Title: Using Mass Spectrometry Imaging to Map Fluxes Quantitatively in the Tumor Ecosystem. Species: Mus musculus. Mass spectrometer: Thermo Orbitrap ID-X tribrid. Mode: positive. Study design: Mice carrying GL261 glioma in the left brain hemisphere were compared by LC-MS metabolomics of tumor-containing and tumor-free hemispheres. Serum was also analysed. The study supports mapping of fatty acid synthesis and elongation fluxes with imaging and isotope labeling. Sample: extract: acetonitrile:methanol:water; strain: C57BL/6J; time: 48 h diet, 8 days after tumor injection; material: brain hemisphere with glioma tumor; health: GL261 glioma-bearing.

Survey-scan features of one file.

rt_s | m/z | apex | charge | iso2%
300 | 163.054 | 3.0e4 | - | -
300 | 240.109 | 2.8e4 | - | -
300 | 362.086 | 6.0e3 | - | -
300 | 216.122 | 5.3e3 | - | -
300 | 163.133 | 3.9e3 | - | -
300 | 93.034 | 3.6e3 | - | -
300 | 147.113 | 2.8e3 | - | -
302 | 786.164 | 5.0e4 | 1 | -
302 | 104.037 | 3.3e4 | - | -
302 | 327.158 | 2.1e4 | 1 | -
302 | 116.101 | 6.0e3 | - | -
302 | 456.883 | 4.8e3 | - | -
302 | 116.079 | 3.8e3 | - | -
302 | 77.013 | 3.6e3 | - | -
302 | 71.062 | 3.5e3 | - | -
302 | 116.087 | 2.8e3 | - | -
302 | 378.905 | 2.7e3 | - | -
304 | 231.134 | 2.6e4 | 1 | -
304 | 117.068 | 2.3e4 | - | -
304 | 219.019 | 2.3e4 | - | -
304 | 123.964 | 1.7e4 | - | -
304 | 194.048 | 1.5e4 | - | -
304 | 121.086 | 1.5e4 | - | -
304 | 731.239 | 1.4e4 | - | -
304 | 117.072 | 1.3e4 | - | -
304 | 221.017 | 1.2e4 | - | -
304 | 247.129 | 9.8e3 | - | -
304 | 234.108 | 9.7e3 | - | -
304 | 100.075 | 9.0e3 | - | -
304 | 132.056 | 8.6e3 | - | -
304 | 160.034 | 6.5e3 | - | -
304 | 103.075 | 6.1e3 | - | -
304 | 108.068 | 5.4e3 | - | -
304 | 80.024 | 3.9e3 | - | -
304 | 116.446 | 3.0e3 | - | -
304 | 488.358 | 2.8e3 | - | -
306 | 98.984 | 7.0e4 | - | -
306 | 362.121 | 3.9e4 | - | -
306 | 80.049 | 3.7e4 | 1 | 17
306 | 198.089 | 3.1e4 | - | -
306 | 158.154 | 1.3e4 | - | -
306 | 190.143 | 1.2e4 | - | -
306 | 145.985 | 8.6e3 | - | -
306 | 430.157 | 7.8e3 | - | -
306 | 116.039 | 7.4e3 | - | -
306 | 123.080 | 7.2e3 | - | -
306 | 125.107 | 7.1e3 | - | -
306 | 89.060 | 6.9e3 | - | -
306 | 131.118 | 6.2e3 | - | -
306 | 75.010 | 4.9e3 | - | -
306 | 98.060 | 3.8e3 | - | -
306 | 162.009 | 3.3e3 | - | -
306 | 440.098 | 3.3e3 | - | -
306 | 235.080 | 3.1e3 | - | -
306 | 90.055 | 2.9e3 | - | -
308 | 269.040 | 5.2e4 | - | -
308 | 146.978 | 1.7e4 | - | -
308 | 588.110 | 7.9e3 | - | -
308 | 291.021 | 7.5e3 | - | -
308 | 116.065 | 7.3e3 | - | -
308 | 357.129 | 6.4e3 | - | -
308 | 325.035 | 6.2e3 | - | -
308 | 176.092 | 5.3e3 | - | -
308 | 116.056 | 3.3e3 | - | -
308 | 307.096 | 2.7e3 | - | -
308 | 424.363 | 2.6e3 | - | -
310 | 242.066 | 2.0e4 | - | -
310 | 146.092 | 1.6e4 | - | -
310 | 224.055 | 8.5e3 | - | -
310 | 399.162 | 6.7e3 | - | -
310 | 95.013 | 5.6e3 | - | -
312 | 275.135 | 4.3e4 | - | -
312 | 91.028 | 2.2e4 | - | -
312 | 95.060 | 2.1e4 | - | -
312 | 133.061 | 1.9e4 | - | -
312 | 138.091 | 1.8e4 | - | -
312 | 257.124 | 1.3e4 | - | -
312 | 258.108 | 1.2e4 | - | -
312 | 172.116 | 1.0e4 | - | -
312 | 114.091 | 1.0e4 | - | -
312 | 264.048 | 7.8e3 | - | -
312 | 140.995 | 7.7e3 | - | -
312 | 103.075 | 7.6e3 | - | -
312 | 96.044 | 4.7e3 | - | -
312 | 97.076 | 4.7e3 | - | -
312 | 138.055 | 4.6e3 | - | -
314 | 306.081 | 6.9e4 | - | -
314 | 100.076 | 4.3e4 | - | -
314 | 190.144 | 3.5e4 | - | -
314 | 222.998 | 2.8e4 | - | -
314 | 146.079 | 2.7e4 | - | -
314 | 81.044 | 2.6e4 | - | -
314 | 278.993 | 2.5e4 | - | -
314 | 88.112 | 2.5e4 | - | -
314 | 134.081 | 2.0e4 | - | -
314 | 109.076 | 1.4e4 | - | -
314 | 300.975 | 1.3e4 | - | -
314 | 128.071 | 1.3e4 | - | -
314 | 153.054 | 1.3e4 | - | -
314 | 279.118 | 1.2e4 | - | -
